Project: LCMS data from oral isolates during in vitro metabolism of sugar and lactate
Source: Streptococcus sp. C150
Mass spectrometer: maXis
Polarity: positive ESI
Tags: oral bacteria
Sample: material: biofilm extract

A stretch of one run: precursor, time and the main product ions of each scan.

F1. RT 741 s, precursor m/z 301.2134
m/z | abundance
109.102 | 0.13
198.129 | 0.11
200.173 | 0.13
240.233 | 0.10
257.249 | 0.11
258.248 | 0.31
276.265 | 0.21
284.130 | 0.10
286.237 | 0.12
301.212 | 1.00

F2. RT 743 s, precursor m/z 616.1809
m/z | abundance
279.303 | 0.18
301.210 | 0.41
535.456 | 0.26
556.152 | 0.21
557.159 | 0.84
558.166 | 0.29
573.410 | 0.19
612.072 | 0.16
614.520 | 0.19
616.176 | 1.00

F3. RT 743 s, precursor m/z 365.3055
m/z | abundance
157.030 | 0.03
184.070 | 0.03
214.954 | 0.03
236.072 | 0.03
265.272 | 0.03
275.045 | 0.03
309.224 | 0.05
310.225 | 0.03
331.164 | 0.03
365.302 | 1.00

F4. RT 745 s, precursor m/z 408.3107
m/z | abundance
150.087 | 0.14
164.105 | 0.13
178.119 | 0.22
200.139 | 0.13
206.150 | 0.19
221.176 | 0.48
236.166 | 0.23
250.177 | 1.00
266.173 | 0.17
362.302 | 0.18

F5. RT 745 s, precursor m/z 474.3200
m/z | abundance
216.184 | 0.25
224.121 | 0.22
270.979 | 0.31
308.884 | 0.18
323.219 | 0.19
389.407 | 0.18
406.854 | 0.20
419.777 | 0.21
471.315 | 0.22
474.313 | 1.00

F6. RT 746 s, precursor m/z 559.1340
m/z | abundance
123.116 | 0.14
135.000 | 0.13
172.102 | 0.13
182.050 | 0.15
211.039 | 0.13
360.196 | 0.12
527.358 | 0.12
538.282 | 0.18
539.354 | 0.12
559.134 | 1.00

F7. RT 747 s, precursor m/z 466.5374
m/z | abundance
147.087 | 0.10
184.075 | 0.07
199.051 | 0.09
213.123 | 0.09
265.972 | 0.08
303.215 | 0.08
310.140 | 0.09
323.265 | 0.07
464.309 | 0.12
466.533 | 1.00

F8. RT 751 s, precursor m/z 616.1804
m/z | abundance
280.159 | 0.17
336.169 | 0.15
354.185 | 0.14
354.191 | 0.13
557.160 | 0.40
558.160 | 0.21
613.438 | 0.16
613.502 | 0.14
614.508 | 0.15
616.175 | 1.00

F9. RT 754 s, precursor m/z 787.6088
m/z | abundance
146.983 | 0.20
150.122 | 0.08
184.073 | 1.00
391.743 | 0.09
433.874 | 0.08
478.332 | 0.07
617.465 | 0.07
651.947 | 0.07
784.584 | 0.11
787.605 | 0.26

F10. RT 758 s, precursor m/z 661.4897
m/z | abundance
164.124 | 0.10
176.952 | 0.09
260.946 | 0.09
353.306 | 0.08
408.908 | 0.09
469.170 | 0.08
491.346 | 0.08
547.496 | 0.08
659.203 | 0.09
661.490 | 1.00

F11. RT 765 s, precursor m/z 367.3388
m/z | abundance
119.088 | 0.12
145.097 | 0.25
146.105 | 0.17
159.117 | 0.22
175.149 | 0.19
219.207 | 0.17
241.200 | 0.14
264.266 | 0.17
287.274 | 0.14
367.334 | 1.00

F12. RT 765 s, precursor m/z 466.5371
m/z | abundance
137.094 | 0.07
183.099 | 0.07
242.283 | 0.07
261.943 | 0.07
265.953 | 0.07
271.263 | 0.07
419.328 | 0.07
425.339 | 0.09
464.337 | 0.10
466.534 | 1.00

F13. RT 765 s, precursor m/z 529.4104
m/z | abundance
197.980 | 0.15
255.204 | 0.12
268.115 | 0.14
371.248 | 0.12
392.763 | 0.13
501.865 | 0.20
507.727 | 0.12
526.334 | 0.15
526.389 | 0.12
529.407 | 1.00

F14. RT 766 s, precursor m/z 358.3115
m/z | abundance
135.005 | 0.07
184.074 | 0.19
221.229 | 0.06
242.844 | 0.06
267.269 | 0.08
288.913 | 0.06
301.150 | 0.07
315.221 | 0.06
336.158 | 0.07
358.309 | 1.00

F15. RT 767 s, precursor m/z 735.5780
m/z | abundance
125.000 | 0.09
184.073 | 1.00
186.080 | 0.07
226.947 | 0.08
556.494 | 0.12
590.562 | 0.10
731.596 | 0.12
732.609 | 0.13
733.517 | 0.09
735.569 | 0.23

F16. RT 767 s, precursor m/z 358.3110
m/z | abundance
135.003 | 0.10
184.073 | 0.17
265.268 | 0.12
318.989 | 0.11
331.297 | 0.10
341.298 | 0.14
342.305 | 0.11
350.800 | 0.10
356.282 | 0.10
358.309 | 1.00

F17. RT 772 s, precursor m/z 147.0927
m/z | abundance
121.970 | 0.12
123.963 | 0.14
124.964 | 0.04
131.964 | 0.08
132.066 | 0.04
133.960 | 0.07
134.096 | 0.15
135.104 | 1.00
136.115 | 0.05
147.091 | 0.06

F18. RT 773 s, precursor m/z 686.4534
m/z | abundance
184.881 | 0.06
226.952 | 0.06
227.213 | 0.06
258.886 | 0.06
270.987 | 0.06
389.265 | 0.07
400.190 | 0.06
616.842 | 0.06
683.465 | 0.06
686.448 | 1.00

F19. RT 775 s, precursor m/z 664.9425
m/z | abundance
104.107 | 0.07
226.952 | 0.07
239.965 | 0.07
294.938 | 0.07
377.219 | 0.07
459.892 | 0.07
499.835 | 0.07
636.696 | 0.07
663.434 | 0.14
664.933 | 1.00

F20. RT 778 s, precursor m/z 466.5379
m/z | abundance
90.976 | 0.09
184.889 | 0.09
214.963 | 0.09
381.323 | 0.10
423.319 | 0.26
424.328 | 0.13
441.331 | 0.23
442.335 | 0.17
463.322 | 0.09
466.533 | 1.00

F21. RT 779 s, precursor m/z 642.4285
m/z | abundance
111.083 | 0.04
135.004 | 0.04
285.271 | 0.04
304.103 | 0.04
355.193 | 0.04
507.840 | 0.04
599.420 | 0.04
606.388 | 0.04
640.601 | 0.04
642.422 | 1.00

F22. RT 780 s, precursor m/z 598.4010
m/z | abundance
114.133 | 0.03
239.965 | 0.04
267.181 | 0.03
394.861 | 0.04
432.747 | 0.03
435.418 | 0.04
462.865 | 0.03
558.559 | 0.04
587.430 | 0.04
598.397 | 1.00

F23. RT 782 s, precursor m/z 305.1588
m/z | abundance
137.129 | 0.11
264.271 | 0.11
285.228 | 0.08
286.233 | 0.09
303.139 | 0.08
305.157 | 1.00

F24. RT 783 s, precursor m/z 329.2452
m/z | abundance
152.148 | 0.25
173.093 | 0.18
210.178 | 0.17
268.272 | 0.26
271.243 | 0.26
285.275 | 0.25
286.280 | 1.00
289.258 | 0.18
304.291 | 0.53
327.227 | 0.37

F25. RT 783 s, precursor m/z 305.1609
m/z | abundance
126.930 | 0.16
195.173 | 0.11
202.874 | 0.11
215.167 | 0.14
286.291 | 0.09
288.971 | 0.05
303.143 | 0.09
305.157 | 1.00

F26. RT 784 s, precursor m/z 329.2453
m/z | abundance
158.957 | 0.09
261.127 | 0.11
267.259 | 0.10
268.275 | 0.09
285.288 | 0.10
286.280 | 0.18
287.293 | 0.13
304.283 | 0.11
327.226 | 0.20
329.243 | 1.00

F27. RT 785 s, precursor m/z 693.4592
m/z | abundance
171.101 | 0.10
184.073 | 0.10
206.130 | 0.11
211.096 | 0.29
437.211 | 0.11
483.357 | 0.12
505.346 | 0.12
691.437 | 0.16
691.518 | 0.13
693.452 | 1.00

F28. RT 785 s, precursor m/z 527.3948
m/z | abundance
175.136 | 0.19
180.162 | 0.19
243.114 | 0.20
261.129 | 0.18
319.224 | 0.18
459.312 | 0.16
524.593 | 0.23
525.447 | 1.00
525.519 | 0.19
527.389 | 0.79

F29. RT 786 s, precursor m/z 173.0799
m/z | abundance
119.965 | 0.10
134.093 | 0.10
135.102 | 0.08
173.079 | 1.00

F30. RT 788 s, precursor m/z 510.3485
m/z | abundance
303.826 | 0.03
442.326 | 0.03
499.367 | 0.03
507.319 | 0.04
507.358 | 0.04
507.866 | 0.03
508.266 | 0.04
508.352 | 0.04
508.580 | 0.21
510.343 | 1.00

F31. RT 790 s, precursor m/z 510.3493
m/z | abundance
184.078 | 0.05
200.956 | 0.05
244.973 | 0.05
254.288 | 0.06
441.332 | 0.13
469.359 | 0.06
507.362 | 0.06
508.358 | 0.07
508.582 | 0.62
510.343 | 1.00

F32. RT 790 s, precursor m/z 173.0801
m/z | abundance
98.961 | 0.07
160.101 | 0.12
173.078 | 1.00

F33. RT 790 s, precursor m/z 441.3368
m/z | abundance
135.001 | 0.13
161.900 | 0.17
184.075 | 0.15
243.943 | 0.13
259.174 | 0.18
306.140 | 0.15
358.980 | 0.15
369.038 | 0.15
439.333 | 0.16
441.331 | 1.00

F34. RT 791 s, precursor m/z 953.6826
m/z | abundance
158.961 | 0.11
226.948 | 0.18
276.956 | 0.10
288.271 | 0.11
475.207 | 0.10
587.493 | 0.10
602.874 | 0.10
609.219 | 0.10
725.553 | 0.13
953.671 | 1.00

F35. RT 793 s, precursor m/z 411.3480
m/z | abundance
157.984 | 0.10
176.934 | 0.11
236.987 | 0.13
262.998 | 0.12
283.258 | 0.10
298.232 | 0.12
309.261 | 0.12
341.231 | 0.10
365.971 | 0.11
411.342 | 1.00

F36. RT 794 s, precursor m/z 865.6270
m/z | abundance
184.076 | 0.11
226.952 | 0.04
360.328 | 0.06
532.848 | 0.04
604.537 | 0.05
668.505 | 0.05
725.543 | 0.07
861.627 | 0.06
862.599 | 0.05
865.618 | 1.00

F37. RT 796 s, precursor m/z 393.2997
m/z | abundance
121.025 | 0.05
149.023 | 0.61
150.028 | 0.10
156.998 | 0.05
167.038 | 0.09
168.042 | 0.04
172.013 | 0.05
254.099 | 0.04
272.126 | 0.05
393.299 | 1.00

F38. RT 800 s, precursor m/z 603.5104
m/z | abundance
150.130 | 0.04
194.998 | 0.03
244.982 | 0.04
303.187 | 0.03
407.296 | 0.03
448.939 | 0.03
532.875 | 0.04
555.403 | 0.04
563.434 | 0.04
603.505 | 1.00

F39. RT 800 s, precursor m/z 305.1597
m/z | abundance
159.117 | 0.06
159.134 | 0.08
166.064 | 0.07
174.980 | 0.09
245.073 | 0.10
270.739 | 0.05
303.110 | 0.11
305.157 | 1.00

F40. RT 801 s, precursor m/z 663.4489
m/z | abundance
124.940 | 0.10
127.116 | 0.11
407.199 | 0.13
441.260 | 0.11
483.380 | 0.22
505.351 | 0.13
660.434 | 0.10
661.451 | 0.19
661.510 | 0.12
663.442 | 1.00

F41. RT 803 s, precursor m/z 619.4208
m/z | abundance
333.947 | 0.34
393.969 | 0.30
415.971 | 0.33
475.997 | 0.23
476.984 | 0.23
540.009 | 1.00
558.022 | 0.34
617.491 | 0.26
619.412 | 0.30
619.430 | 0.35

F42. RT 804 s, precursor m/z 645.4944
m/z | abundance
133.063 | 0.06
181.066 | 0.06
244.983 | 0.06
286.944 | 0.06
355.186 | 0.06
359.248 | 0.06
371.881 | 0.06
386.874 | 0.07
643.435 | 0.07
645.488 | 1.00

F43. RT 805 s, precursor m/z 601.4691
m/z | abundance
107.966 | 0.06
150.129 | 0.06
187.112 | 0.06
192.924 | 0.06
213.164 | 0.06
226.954 | 0.07
265.963 | 0.06
268.941 | 0.08
558.597 | 0.07
601.465 | 1.00

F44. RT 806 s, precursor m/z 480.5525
m/z | abundance
184.075 | 0.11
201.053 | 0.08
216.923 | 0.09
228.270 | 0.08
257.036 | 0.08
343.898 | 0.12
410.153 | 0.08
478.339 | 0.12
478.447 | 0.09
480.551 | 1.00

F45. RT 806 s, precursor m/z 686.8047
m/z | abundance
125.000 | 0.41
226.951 | 0.50
233.076 | 0.34
562.522 | 0.41
617.312 | 0.34
617.512 | 1.00
618.520 | 0.45
644.024 | 0.43
683.445 | 0.36
686.795 | 0.63

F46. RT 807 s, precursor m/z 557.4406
m/z | abundance
133.980 | 0.09
135.003 | 0.08
218.922 | 0.10
226.957 | 0.07
270.982 | 0.07
283.996 | 0.07
362.921 | 0.13
421.916 | 0.08
509.411 | 0.07
557.438 | 1.00

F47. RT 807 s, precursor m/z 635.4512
m/z | abundance
158.963 | 0.14
205.077 | 0.14
226.955 | 0.17
301.216 | 0.14
430.905 | 0.16
477.353 | 0.13
478.345 | 0.14
633.430 | 0.20
633.441 | 0.42
635.447 | 1.00

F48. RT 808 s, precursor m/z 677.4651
m/z | abundance
125.097 | 0.73
171.098 | 0.71
227.129 | 0.69
421.219 | 1.00
467.375 | 0.53
483.375 | 0.88
490.368 | 0.58
506.351 | 0.79
609.819 | 0.55
675.431 | 0.53

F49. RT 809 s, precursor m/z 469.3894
m/z | abundance
229.185 | 0.07
265.963 | 0.12
268.080 | 0.09
297.247 | 0.07
321.254 | 0.08
331.352 | 0.08
425.345 | 0.08
467.271 | 0.09
467.537 | 0.18
469.384 | 1.00

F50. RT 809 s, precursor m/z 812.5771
m/z | abundance
135.106 | 0.06
146.980 | 0.04
150.128 | 1.00
151.132 | 0.11
184.073 | 0.14
200.951 | 0.05
226.953 | 0.04
809.656 | 0.03
810.599 | 0.05
812.588 | 0.05

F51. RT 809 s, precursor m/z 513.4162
m/z | abundance
117.090 | 0.08
158.970 | 0.10
194.931 | 0.08
200.960 | 0.08
226.951 | 0.09
244.926 | 0.08
299.116 | 0.10
359.132 | 0.08
511.558 | 0.10
513.410 | 1.00

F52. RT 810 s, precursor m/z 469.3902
m/z | abundance
150.132 | 0.07
200.949 | 0.13
240.270 | 0.09
242.283 | 0.08
354.834 | 0.08
426.352 | 0.08
427.362 | 0.11
466.530 | 0.23
467.533 | 0.21
469.385 | 1.00

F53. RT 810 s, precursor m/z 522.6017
m/z | abundance
135.121 | 0.07
143.086 | 0.06
210.193 | 0.10
270.308 | 0.13
297.133 | 0.07
298.341 | 0.08
359.064 | 0.07
506.554 | 0.06
520.413 | 0.13
522.597 | 1.00

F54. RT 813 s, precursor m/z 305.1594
m/z | abundance
191.182 | 0.08
236.926 | 0.06
245.148 | 0.07
257.106 | 0.06
261.889 | 0.07
262.143 | 0.06
264.132 | 0.07
303.150 | 0.07
305.156 | 1.00

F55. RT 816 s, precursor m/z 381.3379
m/z | abundance
117.962 | 0.74
130.000 | 0.67
158.962 | 0.60
175.948 | 0.68
187.052 | 0.97
243.925 | 0.59
243.949 | 1.00
270.892 | 0.63
299.126 | 0.77
322.157 | 0.60

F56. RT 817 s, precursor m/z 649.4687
m/z | abundance
195.099 | 0.14
226.954 | 0.14
393.218 | 0.18
395.229 | 0.11
467.377 | 0.11
477.356 | 0.16
489.354 | 0.11
647.434 | 0.24
647.468 | 0.18
649.462 | 1.00

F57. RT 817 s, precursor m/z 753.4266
m/z | abundance
135.000 | 0.08
158.969 | 0.09
184.074 | 0.09
242.937 | 0.07
270.961 | 0.07
685.430 | 1.00
686.440 | 0.42
687.443 | 0.12
703.415 | 0.07
750.542 | 0.11

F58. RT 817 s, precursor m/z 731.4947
m/z | abundance
184.070 | 0.09
200.952 | 0.06
587.536 | 0.17
589.562 | 0.11
665.467 | 0.08
686.440 | 0.83
687.441 | 1.00
688.442 | 0.32
727.979 | 0.11
731.492 | 0.11

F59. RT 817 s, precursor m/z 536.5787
m/z | abundance
243.207 | 0.25
282.288 | 0.14
282.313 | 0.16
284.291 | 0.22
287.174 | 0.14
318.790 | 0.15
341.334 | 0.16
369.345 | 0.12
521.657 | 0.14
536.578 | 1.00

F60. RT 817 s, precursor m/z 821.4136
m/z | abundance
135.107 | 0.12
161.106 | 0.17
162.123 | 0.11
200.951 | 0.23
441.302 | 0.11
685.434 | 1.00
686.440 | 0.59
687.439 | 0.13
786.544 | 0.10
819.666 | 0.10

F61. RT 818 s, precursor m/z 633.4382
m/z | abundance
95.088 | 0.09
158.964 | 0.24
171.072 | 0.11
226.950 | 0.17
328.944 | 0.09
362.919 | 0.11
377.197 | 0.14
475.342 | 0.16
631.427 | 0.13
633.433 | 1.00

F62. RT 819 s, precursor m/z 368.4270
m/z | abundance
158.959 | 0.12
173.135 | 0.08
184.078 | 0.11
216.922 | 0.12
219.097 | 0.10
257.268 | 0.08
300.850 | 0.10
312.215 | 0.09
365.827 | 0.09
368.425 | 1.00

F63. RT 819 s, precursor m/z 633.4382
m/z | abundance
155.143 | 0.51
158.962 | 0.44
359.219 | 0.54
377.191 | 1.00
391.916 | 0.46
430.900 | 0.46
476.345 | 0.57
630.461 | 0.46
631.114 | 0.48
631.484 | 0.63

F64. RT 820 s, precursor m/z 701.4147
m/z | abundance
125.000 | 0.12
128.960 | 0.13
184.074 | 1.00
185.073 | 0.15
226.954 | 0.13
229.179 | 0.12
291.272 | 0.16
430.919 | 0.23
685.428 | 0.18
699.564 | 0.14

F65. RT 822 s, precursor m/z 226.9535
m/z | abundance
98.959 | 0.47
110.106 | 0.44
111.117 | 0.48
118.967 | 0.40
121.099 | 0.41
158.963 | 1.00
166.158 | 0.44
184.209 | 0.43
197.105 | 0.55
209.106 | 0.47

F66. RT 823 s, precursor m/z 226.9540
m/z | abundance
97.103 | 0.83
107.084 | 0.84
128.141 | 0.91
140.992 | 0.81
166.165 | 0.89
184.986 | 0.76
203.138 | 0.86
214.995 | 0.93
225.136 | 0.67
225.204 | 1.00

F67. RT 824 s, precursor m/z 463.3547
m/z | abundance
135.001 | 0.17
151.134 | 0.12
169.154 | 0.11
173.129 | 0.10
176.064 | 0.13
226.947 | 0.11
423.328 | 0.10
441.816 | 0.12
461.343 | 0.24
463.354 | 1.00

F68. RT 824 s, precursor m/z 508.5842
m/z | abundance
135.008 | 0.09
158.961 | 0.10
171.056 | 0.08
226.182 | 0.12
256.264 | 0.08
270.975 | 0.10
438.980 | 0.10
466.502 | 0.16
467.319 | 0.10
508.582 | 1.00

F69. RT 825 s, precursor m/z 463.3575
m/z | abundance
135.002 | 0.28
158.961 | 0.23
200.945 | 0.22
214.214 | 0.22
265.966 | 0.21
393.320 | 0.22
394.304 | 0.21
452.831 | 0.28
461.338 | 0.64
463.357 | 1.00

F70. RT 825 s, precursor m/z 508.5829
m/z | abundance
107.970 | 0.12
129.986 | 0.12
175.945 | 0.10
192.944 | 0.10
242.271 | 0.10
256.296 | 0.10
284.294 | 0.11
309.987 | 0.11
465.383 | 0.11
508.578 | 1.00

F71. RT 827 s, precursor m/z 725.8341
m/z | abundance
164.009 | 0.21
226.950 | 0.11
243.943 | 0.07
522.867 | 0.07
543.482 | 0.07
555.348 | 0.07
685.431 | 1.00
686.443 | 0.42
687.443 | 0.26
724.177 | 0.06

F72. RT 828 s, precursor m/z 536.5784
m/z | abundance
134.999 | 0.14
252.271 | 0.12
264.269 | 1.00
282.276 | 0.22
284.295 | 0.28
490.495 | 0.16
502.494 | 0.17
520.509 | 0.84
521.506 | 0.19
536.574 | 0.72

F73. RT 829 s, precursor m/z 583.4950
m/z | abundance
158.965 | 0.22
270.979 | 0.15
277.106 | 0.17
293.191 | 0.16
294.939 | 0.16
309.984 | 0.15
379.917 | 0.30
519.268 | 0.15
581.414 | 0.27
583.489 | 1.00

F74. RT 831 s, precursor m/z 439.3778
m/z | abundance
148.937 | 0.06
165.952 | 0.05
184.886 | 0.05
212.229 | 0.06
226.946 | 0.06
304.986 | 0.07
375.216 | 0.05
436.428 | 0.06
437.367 | 0.10
439.376 | 1.00

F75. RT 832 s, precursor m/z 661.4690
m/z | abundance
155.106 | 0.06
195.099 | 0.07
360.219 | 0.07
405.217 | 0.09
489.359 | 0.16
490.352 | 0.07
591.506 | 0.07
618.460 | 0.06
659.436 | 0.07
661.464 | 1.00

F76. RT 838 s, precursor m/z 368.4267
m/z | abundance
95.084 | 0.08
107.970 | 0.09
216.920 | 0.08
231.087 | 0.08
252.876 | 0.08
327.156 | 0.08
349.333 | 0.08
366.132 | 0.11
366.372 | 0.14
368.423 | 1.00

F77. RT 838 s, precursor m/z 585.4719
m/z | abundance
107.972 | 0.13
158.963 | 0.11
283.263 | 0.13
294.949 | 0.10
315.005 | 0.11
380.910 | 0.10
380.953 | 0.10
560.080 | 0.11
583.490 | 0.28
585.469 | 1.00

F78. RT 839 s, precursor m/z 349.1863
m/z | abundance
135.089 | 0.11
151.136 | 0.11
203.067 | 0.14
226.946 | 0.13
265.966 | 0.07
304.909 | 0.07
305.264 | 0.10
347.175 | 0.10
349.184 | 1.00

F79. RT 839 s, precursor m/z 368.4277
m/z | abundance
105.070 | 0.14
153.127 | 0.11
216.972 | 0.13
259.248 | 0.11
298.239 | 0.11
307.298 | 0.11
325.229 | 0.12
329.222 | 0.12
366.378 | 0.11
368.425 | 1.00

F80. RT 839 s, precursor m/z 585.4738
m/z | abundance
134.107 | 0.16
135.002 | 0.12
163.108 | 0.12
202.988 | 0.12
226.954 | 0.19
362.924 | 0.23
418.331 | 0.13
461.333 | 0.13
583.488 | 0.17
585.468 | 1.00

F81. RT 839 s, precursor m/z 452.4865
m/z | abundance
167.064 | 0.09
185.894 | 0.10
214.252 | 0.18
228.235 | 0.24
256.261 | 0.09
265.976 | 0.12
284.294 | 0.10
337.865 | 0.12
386.111 | 0.10
452.483 | 1.00

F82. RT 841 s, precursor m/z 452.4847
m/z | abundance
111.081 | 0.09
135.002 | 0.12
135.105 | 0.09
228.231 | 0.16
229.224 | 0.11
256.267 | 0.13
257.264 | 0.12
257.927 | 0.09
315.010 | 0.12
452.483 | 1.00

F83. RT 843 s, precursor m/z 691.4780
m/z | abundance
195.097 | 0.08
225.109 | 0.09
419.960 | 0.09
420.885 | 0.09
435.236 | 0.18
519.364 | 0.16
520.368 | 0.11
688.422 | 0.10
688.488 | 0.09
691.478 | 1.00

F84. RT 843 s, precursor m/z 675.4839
m/z | abundance
207.068 | 0.15
236.990 | 0.15
336.924 | 0.21
419.247 | 0.18
472.908 | 0.16
474.942 | 0.15
481.387 | 0.15
489.361 | 0.17
503.377 | 0.15
675.480 | 1.00

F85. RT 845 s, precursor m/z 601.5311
m/z | abundance
150.125 | 0.07
158.966 | 0.10
224.876 | 0.07
226.947 | 0.09
264.194 | 0.07
326.887 | 0.07
466.158 | 0.07
559.564 | 0.07
599.424 | 0.09
601.524 | 1.00

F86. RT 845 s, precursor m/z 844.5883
m/z | abundance
134.022 | 0.13
150.129 | 0.28
217.102 | 0.20
226.952 | 0.23
260.946 | 0.12
398.913 | 0.13
477.354 | 0.13
774.552 | 0.18
836.653 | 0.14
844.577 | 1.00

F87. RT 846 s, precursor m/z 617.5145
m/z | abundance
173.079 | 0.97
200.951 | 0.56
228.887 | 0.65
247.024 | 0.55
338.342 | 0.56
475.987 | 0.56
614.445 | 0.57
615.429 | 0.93
615.475 | 0.69
617.513 | 1.00

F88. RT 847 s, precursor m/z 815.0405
m/z | abundance
150.128 | 1.00
151.130 | 0.39
184.068 | 0.21
270.980 | 0.24
292.204 | 0.13
533.372 | 0.17
542.933 | 0.17
677.836 | 0.14
682.811 | 0.16
815.033 | 0.65

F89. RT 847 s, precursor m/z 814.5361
m/z | abundance
136.004 | 0.16
150.127 | 1.00
151.134 | 0.22
200.949 | 0.15
226.953 | 0.25
239.975 | 0.15
270.975 | 0.34
336.922 | 0.41
812.579 | 0.20
814.528 | 0.58

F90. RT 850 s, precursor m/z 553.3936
m/z | abundance
142.936 | 0.12
176.070 | 0.10
270.284 | 0.12
313.182 | 0.13
511.284 | 0.13
522.408 | 0.10
550.629 | 0.27
551.356 | 0.14
551.628 | 0.28
553.391 | 1.00

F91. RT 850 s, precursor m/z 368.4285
m/z | abundance
108.092 | 0.08
135.003 | 0.07
216.920 | 0.08
216.964 | 0.07
231.102 | 0.07
313.289 | 0.09
320.845 | 0.08
324.333 | 0.07
336.166 | 0.07
368.424 | 1.00

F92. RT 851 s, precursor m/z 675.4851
m/z | abundance
135.003 | 0.08
369.220 | 0.06
369.885 | 0.05
391.206 | 0.26
403.942 | 0.05
495.408 | 0.06
503.366 | 0.12
517.385 | 0.08
673.439 | 0.05
675.480 | 1.00

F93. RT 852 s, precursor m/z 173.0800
m/z | abundance
130.971 | 0.07
135.107 | 0.06
145.069 | 0.07
148.979 | 0.04
158.093 | 0.05
158.974 | 0.05
159.087 | 0.07
160.099 | 0.15
171.109 | 0.06
173.078 | 1.00

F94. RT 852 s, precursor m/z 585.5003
m/z | abundance
214.132 | 0.12
226.948 | 0.18
243.942 | 0.12
266.182 | 0.18
326.893 | 0.12
372.903 | 0.12
379.921 | 0.18
519.273 | 0.12
583.444 | 0.19
585.498 | 1.00

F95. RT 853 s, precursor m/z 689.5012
m/z | abundance
142.129 | 0.07
150.130 | 0.08
265.955 | 0.07
433.255 | 0.18
467.369 | 0.12
517.388 | 0.14
531.402 | 0.08
686.436 | 0.09
687.116 | 0.08
689.498 | 1.00

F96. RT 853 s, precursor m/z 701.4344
m/z | abundance
158.963 | 0.22
226.953 | 0.20
270.979 | 0.14
351.726 | 0.16
362.928 | 0.20
430.338 | 0.14
430.916 | 0.43
563.544 | 0.19
617.392 | 0.14
701.431 | 1.00

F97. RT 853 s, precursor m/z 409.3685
m/z | abundance
135.004 | 0.08
231.060 | 0.07
270.981 | 0.07
283.235 | 0.09
343.219 | 0.06
349.349 | 0.08
371.176 | 0.07
407.343 | 0.09
407.382 | 0.07
409.365 | 1.00

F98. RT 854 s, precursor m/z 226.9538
m/z | abundance
118.969 | 0.16
131.071 | 0.16
155.066 | 0.17
158.964 | 1.00
166.062 | 0.17
167.069 | 0.17
167.143 | 0.20
167.172 | 0.17
184.203 | 0.19
225.142 | 0.18

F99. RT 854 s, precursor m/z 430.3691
m/z | abundance
158.963 | 0.19
167.082 | 0.06
191.105 | 0.08
226.952 | 0.61
227.032 | 0.06
228.965 | 0.06
260.962 | 0.06
294.941 | 0.09
339.220 | 0.06
430.364 | 1.00

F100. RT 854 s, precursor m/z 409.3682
m/z | abundance
135.000 | 0.16
136.012 | 0.09
215.997 | 0.06
216.925 | 0.06
250.177 | 0.05
258.282 | 0.07
270.977 | 0.07
339.212 | 0.07
406.389 | 0.05
409.365 | 1.00
